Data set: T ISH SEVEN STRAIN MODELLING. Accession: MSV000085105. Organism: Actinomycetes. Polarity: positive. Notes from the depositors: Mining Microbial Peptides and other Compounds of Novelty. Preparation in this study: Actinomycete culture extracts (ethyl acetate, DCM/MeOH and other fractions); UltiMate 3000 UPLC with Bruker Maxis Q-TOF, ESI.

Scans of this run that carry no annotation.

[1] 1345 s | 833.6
{221.3  999; 238.2  21; 294.3  445; 294.4  27; 310.6  22; 312.0  39; 332.0  187; 351.3  27; 363.9  31; 507.3  66; 551.3  359; 552.3  70; 559.5  30; 559.9  46; 560.2  32; 561.0  39; 561.8  52; 562.2  36; 786.5  80; 806.7  25; 809.4  47}

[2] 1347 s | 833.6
{221.3  29; 221.3  999; 294.3  40; 294.3  424; 294.4  33; 294.4  37; 332.0  169; 349.2  30; 359.1  31; 359.5  46; 363.8  33; 393.3  26; 456.2  28; 457.8  23; 460.7  24; 483.6  24; 507.3  53; 510.6  24; 535.9  23; 551.3  403; 552.3  81; 559.9  34; 560.3  43; 561.0  39; 561.4  40; 561.8  47; 630.3  29; 786.4  78}

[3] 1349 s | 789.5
{208.9  27; 221.3  21; 221.3  23; 221.4  999; 271.4  21; 278.6  23; 288.1  29; 288.6  23; 294.3  421; 294.4  41; 309.8  23; 332.0  163; 352.3  23; 359.5  33; 363.8  38; 392.0  25; 463.2  50; 464.3  32; 507.3  489; 508.3  78; 513.9  24; 559.9  27; 560.3  30; 561.0  35; 561.8  45; 579.3  42; 632.8  27; 750.1  25; 786.4  62}

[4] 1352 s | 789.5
{216.1  29; 221.3  999; 256.8  30; 294.2  31; 294.3  80; 294.3  499; 327.0  24; 332.0  181; 352.7  23; 353.6  28; 359.5  36; 359.7  33; 363.8  44; 463.2  47; 507.3  538; 508.3  99; 560.3  50; 561.8  54; 579.3  64; 597.7  24; 639.2  26; 654.0  34; 785.8  26; 786.4  83; 789.5  54}

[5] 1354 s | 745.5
{196.5  119; 196.6  84; 196.6  321; 196.7  50; 196.7  103; 196.7  34; 196.8  28; 201.9  153; 202.0  558; 202.1  149; 202.2  27; 203.3  27; 221.3  999; 235.7  21; 294.3  420; 294.3  105; 294.4  24; 308.8  23; 332.0  167; 358.5  30; 359.7  34; 363.8  38; 419.2  60; 463.2  412; 464.3  73; 535.3  37; 559.5  26; 559.9  33; 561.0  41; 561.8  54; 745.5  59}

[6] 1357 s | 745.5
{196.5  32; 196.5  94; 196.6  98; 196.6  329; 196.7  56; 196.7  98; 201.9  162; 202.0  571; 202.1  147; 207.4  22; 221.3  31; 221.3  32; 221.4  999; 294.3  68; 294.4  474; 294.4  69; 312.0  39; 332.0  183; 359.5  33; 359.7  42; 359.9  28; 363.9  34; 431.7  25; 463.2  478; 464.2  46; 514.2  25; 535.3  42; 549.3  32; 559.9  46; 560.3  31; 561.0  45; 562.2  34; 600.5  29; 657.5  32; 662.1  32; 745.5  46}

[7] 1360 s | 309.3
{80.0  24; 81.1  22; 83.0  56; 87.4  69; 87.4  37; 95.5  26; 108.6  23; 119.1  29; 133.8  23; 144.3  23; 147.1  25; 168.9  22; 173.8  26; 174.1  26; 175.5  26; 182.8  30; 196.5  104; 196.6  71; 196.6  38; 196.6  319; 196.7  49; 196.7  104; 201.9  163; 202.0  43; 202.0  545; 202.0  35; 202.1  148; 221.3  35; 221.3  999; 249.8  27; 270.3  21; 294.4  435}

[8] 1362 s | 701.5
{183.3  27; 183.4  34; 196.5  32; 196.5  98; 196.6  73; 196.6  324; 196.7  68; 196.7  96; 201.9  163; 202.0  556; 202.1  147; 207.2  24; 209.7  31; 221.3  30; 221.3  999; 294.3  45; 294.3  39; 294.3  490; 294.4  42; 294.4  32; 312.0  30; 332.0  176; 359.5  31; 359.7  39; 359.9  29; 412.2  23; 419.2  377; 420.2  47; 491.2  28; 505.3  27; 535.5  31; 559.9  31; 561.4  52; 561.8  62; 646.4  27; 701.5  91}

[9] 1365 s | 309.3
{79.9  22; 83.0  66; 86.8  24; 87.4  32; 87.4  50; 87.4  54; 89.8  24; 91.7  26; 93.1  28; 109.1  24; 109.9  22; 119.1  26; 134.1  22; 166.2  27; 183.5  30; 196.5  25; 196.5  91; 196.6  62; 196.6  308; 196.7  52; 196.7  96; 201.9  159; 202.0  560; 202.1  148; 214.4  25; 221.3  999; 230.8  22; 294.3  21; 294.3  325; 294.4  36}

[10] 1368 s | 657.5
{196.5  103; 196.6  76; 196.6  330; 196.7  46; 196.7  94; 196.8  23; 201.9  151; 202.0  576; 202.1  172; 221.3  39; 221.3  26; 221.3  999; 250.2  26; 294.1  25; 294.3  24; 294.3  481; 294.4  56; 332.0  185; 334.5  24; 344.8  24; 359.5  46; 375.2  223; 376.2  36; 403.3  25; 462.0  26; 559.9  32; 560.3  39; 561.1  42; 561.8  57; 657.4  82}

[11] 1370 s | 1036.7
{294.3  407; 294.4  121; 294.4  28; 294.4  54; 312.0  37; 332.0  168; 359.5  39; 363.8  43; 395.3  28; 441.3  111; 483.3  58; 536.3  46; 554.4  75; 561.1  36; 561.8  63; 562.2  50; 572.4  43; 578.4  32; 596.4  79; 667.4  159; 677.5  41; 685.4  999; 695.5  105; 774.5  44; 786.5  73; 792.5  46; 808.6  67; 809.3  36; 857.8  52; 868.2  32; 877.1  28; 877.6  49; 887.6  41; 905.6  168; 923.6  176; 1000.7  62}

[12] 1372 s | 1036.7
{294.3  213; 312.0  26; 332.0  91; 352.3  23; 395.3  21; 441.3  91; 465.3  33; 483.3  43; 536.3  30; 554.4  66; 560.4  20; 572.4  26; 578.4  45; 596.4  92; 659.5  36; 667.4  157; 677.5  50; 685.4  999; 695.5  81; 774.5  28; 786.5  27; 792.5  47; 808.6  76; 809.4  25; 810.5  24; 857.7  26; 859.6  28; 877.6  67; 887.6  56; 905.6  177; 923.6  181; 998.4  25; 1000.7  59}

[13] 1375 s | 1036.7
{294.3  52; 294.4  367; 294.4  37; 332.0  182; 363.8  46; 441.3  128; 442.3  43; 483.3  46; 536.3  58; 554.3  96; 561.9  60; 578.4  43; 596.4  126; 597.4  68; 667.4  159; 668.4  97; 677.5  76; 685.4  999; 686.5  619; 695.5  87; 696.5  38; 786.5  61; 808.6  62; 809.6  66; 857.8  43; 860.6  36; 877.6  69; 878.6  82; 887.6  46; 888.6  47; 905.6  103; 906.6  161; 923.6  116; 924.6  157; 1000.7  37; 1001.7  60}

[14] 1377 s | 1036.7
{294.4  492; 294.4  53; 332.0  219; 370.3  45; 441.3  143; 442.3  50; 465.3  48; 483.3  75; 554.4  96; 555.3  61; 559.9  56; 561.4  46; 561.9  74; 578.4  53; 579.4  47; 596.4  103; 597.4  79; 667.4  162; 668.4  153; 677.5  67; 685.4  999; 686.4  873; 695.5  97; 696.5  78; 786.5  101; 792.5  52; 808.6  57; 857.7  63; 877.6  57; 878.6  110; 888.6  56; 905.6  102; 906.6  183; 923.6  114; 924.6  198; 1001.7  78}

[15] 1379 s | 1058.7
{294.3  63; 294.3  848; 294.4  80; 332.0  306; 359.7  64; 391.3  241; 460.1  47; 463.3  380; 481.3  167; 524.2  52; 559.9  60; 561.5  60; 561.8  113; 594.3  384; 618.4  54; 671.5  136; 707.4  735; 708.4  65; 742.5  455; 786.5  103; 796.5  77; 809.4  73; 814.5  999; 815.5  117; 832.5  287; 857.9  90; 868.0  42; 876.7  57; 915.7  66; 927.6  64; 945.6  698; 946.6  61; 970.7  52; 986.7  315; 998.4  61; 1030.7  160}

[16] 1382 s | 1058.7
{294.3  218; 294.3  992; 294.4  242; 312.0  82; 332.0  399; 357.2  50; 359.5  90; 391.3  304; 452.8  50; 463.3  420; 481.3  162; 511.8  54; 559.9  66; 561.1  64; 561.5  59; 561.8  143; 594.3  357; 671.5  113; 707.4  767; 742.5  476; 786.5  124; 796.5  76; 803.0  58; 814.5  999; 815.5  107; 832.5  252; 833.5  52; 857.7  53; 876.0  72; 915.7  109; 927.6  71; 945.6  598; 983.6  60; 986.7  332; 1030.7  104}

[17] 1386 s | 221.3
{73.6  124; 74.1  20; 83.0  54; 87.4  62; 98.1  22; 101.6  28; 110.9  25; 170.1  25; 180.2  27; 183.4  33; 196.5  100; 196.6  315; 196.7  105; 201.9  146; 202.0  559; 202.1  161; 221.3  999}

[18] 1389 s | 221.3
{53.0  21; 73.6  130; 82.0  23; 83.0  68; 87.4  28; 87.4  63; 87.4  49; 92.7  27; 131.9  27; 156.3  26; 171.6  25; 183.3  29; 183.5  31; 184.7  25; 196.5  99; 196.6  69; 196.6  31; 196.6  320; 196.7  87; 201.9  156; 202.0  27; 202.0  550; 202.0  24; 202.1  161; 202.2  30; 221.3  999}

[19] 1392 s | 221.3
{58.0  21; 59.6  29; 68.8  29; 69.9  23; 73.6  44; 73.6  170; 78.0  22; 83.0  66; 87.4  33; 87.4  62; 87.4  41; 94.4  27; 97.5  27; 108.1  21; 109.0  24; 196.5  93; 196.6  89; 196.6  328; 196.7  66; 196.7  100; 201.9  164; 202.0  551; 202.1  158; 206.1  29; 221.3  999; 221.4  32}

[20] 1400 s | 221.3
{61.1  22; 64.0  20; 66.9  25; 73.6  46; 73.6  156; 73.6  50; 83.0  78; 87.4  36; 87.4  67; 89.0  27; 92.9  26; 95.0  27; 120.9  28; 121.9  24; 145.1  24; 161.0  21; 183.1  29; 183.5  32; 196.5  34; 196.5  119; 196.6  62; 196.6  325; 196.7  57; 196.7  98; 196.7  32; 201.9  159; 202.0  565; 202.0  30; 202.1  159; 221.3  36; 221.3  999; 221.4  39}

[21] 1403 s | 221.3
{63.7  25; 73.6  140; 73.6  27; 83.0  76; 87.4  75; 87.4  26; 89.9  25; 125.5  26; 150.5  26; 152.9  23; 183.3  33; 183.5  31; 196.5  33; 196.5  93; 196.6  78; 196.6  318; 196.7  64; 196.7  85; 201.9  165; 202.0  548; 202.1  152; 221.3  999}

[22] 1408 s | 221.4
{63.7  25; 65.2  23; 73.6  79; 73.6  108; 73.9  21; 76.5  24; 80.1  25; 83.0  47; 87.4  33; 87.4  66; 87.4  31; 89.9  25; 126.2  25; 183.5  25; 196.5  105; 196.6  62; 196.6  314; 196.7  62; 196.7  105; 201.9  148; 202.0  548; 202.1  156; 202.2  30; 213.8  23; 221.3  999}

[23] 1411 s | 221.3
{69.9  25; 69.9  21; 73.6  159; 83.0  50; 87.1  26; 87.4  31; 87.4  25; 87.4  64; 87.4  49; 89.9  23; 109.0  24; 160.2  26; 171.7  28; 179.1  25; 186.2  23; 196.1  24; 196.5  95; 196.6  83; 196.6  26; 196.6  329; 196.7  47; 196.7  108; 201.7  31; 201.9  152; 202.0  560; 202.1  170; 202.2  28; 221.3  999}

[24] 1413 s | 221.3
{73.6  112; 83.0  55; 87.4  66; 88.9  26; 90.0  23; 99.3  28; 117.6  30; 183.5  29; 196.5  110; 196.6  328; 196.7  99; 202.0  552; 221.3  999}

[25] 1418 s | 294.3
{73.6  145; 83.0  46; 87.4  65; 87.4  30; 89.8  27; 89.9  30; 147.0  30; 174.5  25; 176.8  23; 183.5  29; 183.5  32; 193.3  26; 196.5  92; 196.6  87; 196.6  325; 196.7  54; 196.7  96; 196.7  31; 201.9  158; 202.0  553; 202.1  155; 202.2  37; 221.3  999; 221.4  44; 245.1  31; 251.0  25; 294.3  440; 294.4  108}

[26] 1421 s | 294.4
{73.6  157; 83.0  54; 87.4  38; 87.4  60; 87.4  29; 100.0  27; 129.9  24; 140.5  30; 167.9  28; 176.0  28; 196.5  40; 196.5  87; 196.6  79; 196.6  31; 196.6  324; 196.7  68; 196.7  100; 201.9  154; 202.0  563; 202.1  155; 203.8  23; 221.3  41; 221.3  999; 221.4  27; 264.9  21; 269.4  27; 294.4  451}

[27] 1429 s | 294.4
{73.6  184; 83.0  70; 87.4  68; 94.8  29; 105.8  25; 175.0  26; 183.5  32; 196.5  98; 196.6  303; 196.7  108; 202.0  554; 221.3  999; 294.3  503}

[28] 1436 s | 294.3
{73.6  57; 73.6  148; 76.0  22; 83.0  48; 87.4  66; 101.3  25; 122.4  32; 147.7  35; 183.5  26; 196.5  53; 196.5  95; 196.6  81; 196.6  302; 196.7  51; 196.7  100; 201.9  162; 202.0  581; 202.1  151; 202.3  32; 221.3  999; 221.3  54; 294.3  34; 294.3  103; 294.4  438}

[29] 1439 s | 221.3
{60.0  26; 73.6  107; 83.0  61; 87.4  64; 105.0  29; 123.9  23; 183.5  37; 192.8  31; 196.5  86; 196.6  313; 196.7  86; 202.0  566; 202.1  155; 221.3  999}

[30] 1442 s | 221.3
{69.2  27; 73.6  159; 83.0  49; 87.4  64; 89.9  23; 100.9  24; 152.0  26; 176.0  22; 183.5  34; 184.2  26; 196.3  31; 196.5  103; 196.6  319; 196.7  107; 202.0  576; 204.1  27; 221.3  999}

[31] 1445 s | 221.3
{50.4  33; 67.0  21; 73.6  111; 75.6  25; 83.0  58; 87.4  67; 96.7  25; 145.4  26; 196.5  89; 196.6  328; 196.7  98; 202.0  558; 221.3  999}

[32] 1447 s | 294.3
{72.0  24; 73.6  132; 77.7  28; 83.0  62; 87.4  67; 144.1  22; 182.9  28; 183.2  26; 189.8  23; 196.6  86; 196.6  334; 196.7  87; 200.9  24; 201.9  144; 202.0  564; 202.1  161; 221.3  999; 234.8  23; 249.8  26; 287.0  25; 294.3  448}

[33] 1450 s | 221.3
{73.6  133; 74.1  24; 83.0  63; 84.1  20; 87.4  71; 102.8  23; 137.2  26; 140.5  30; 183.5  38; 196.5  100; 196.6  317; 196.7  100; 196.8  30; 202.0  553; 218.8  22; 221.3  999}

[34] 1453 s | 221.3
{54.1  23; 73.6  132; 83.0  66; 87.4  64; 101.8  27; 106.9  26; 183.5  32; 196.5  82; 196.6  314; 196.7  107; 202.0  563; 221.3  999}

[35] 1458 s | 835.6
{221.3  999; 235.8  25; 251.6  23; 259.8  26; 274.7  24; 294.3  29; 294.3  486; 294.4  31; 312.0  31; 328.1  30; 332.0  178; 359.6  39; 359.8  33; 363.8  41; 444.3  26; 551.3  98; 558.5  23; 560.0  33; 560.4  35; 561.2  29; 562.0  42; 786.5  72; 831.6  27}

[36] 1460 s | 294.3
{72.1  35; 73.6  122; 83.0  68; 87.4  65; 112.7  31; 183.5  34; 196.5  99; 196.6  350; 196.7  110; 201.9  181; 202.0  558; 208.1  27; 221.3  999; 248.9  27; 294.3  403}

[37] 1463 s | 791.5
{221.3  38; 221.3  999; 234.3  23; 272.0  26; 275.4  27; 294.3  44; 294.3  456; 294.4  47; 294.4  54; 301.0  24; 312.0  42; 332.0  178; 359.6  35; 363.9  31; 494.9  24; 507.3  94; 560.0  44; 561.6  33; 562.0  59; 786.5  89}

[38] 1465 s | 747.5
{196.5  33; 196.5  33; 196.5  87; 196.6  80; 196.6  46; 196.6  316; 196.7  106; 196.7  30; 201.8  38; 201.9  168; 202.0  556; 202.1  172; 221.3  26; 221.3  39; 221.3  999; 249.5  29; 257.1  25; 280.1  27; 294.2  24; 294.3  33; 294.3  487; 294.4  58; 303.8  24; 312.0  45; 332.0  170; 359.8  34; 363.9  36; 401.4  26; 411.2  26; 463.3  63; 465.0  26; 560.4  33; 561.2  35; 562.0  32; 567.1  22; 731.2  31}

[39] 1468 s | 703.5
{196.5  39; 196.5  42; 196.5  95; 196.6  83; 196.6  29; 196.6  323; 196.7  44; 196.7  87; 196.8  25; 201.9  157; 202.0  576; 202.1  158; 214.8  23; 221.3  54; 221.3  999; 221.4  41; 240.8  24; 255.6  25; 265.9  25; 271.8  24; 294.3  31; 294.3  482; 332.0  191; 359.7  36; 363.9  37; 378.5  25; 419.2  82; 558.9  25; 559.5  27; 560.0  30; 560.4  47; 561.2  38; 561.6  39; 561.9  58; 562.3  32}

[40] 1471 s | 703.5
{183.5  27; 196.5  101; 196.6  85; 196.6  330; 196.7  68; 196.7  89; 201.9  141; 202.0  548; 202.1  139; 219.9  24; 221.3  67; 221.3  999; 233.8  26; 270.5  27; 294.3  123; 294.3  460; 294.4  105; 312.0  32; 332.0  183; 338.8  23; 339.7  26; 349.0  29; 359.1  31; 359.7  33; 363.6  25; 419.2  48; 423.5  30; 454.4  31; 560.0  31; 560.4  40; 561.2  37; 561.9  49; 580.9  23; 592.7  33; 601.3  24; 631.8  26}
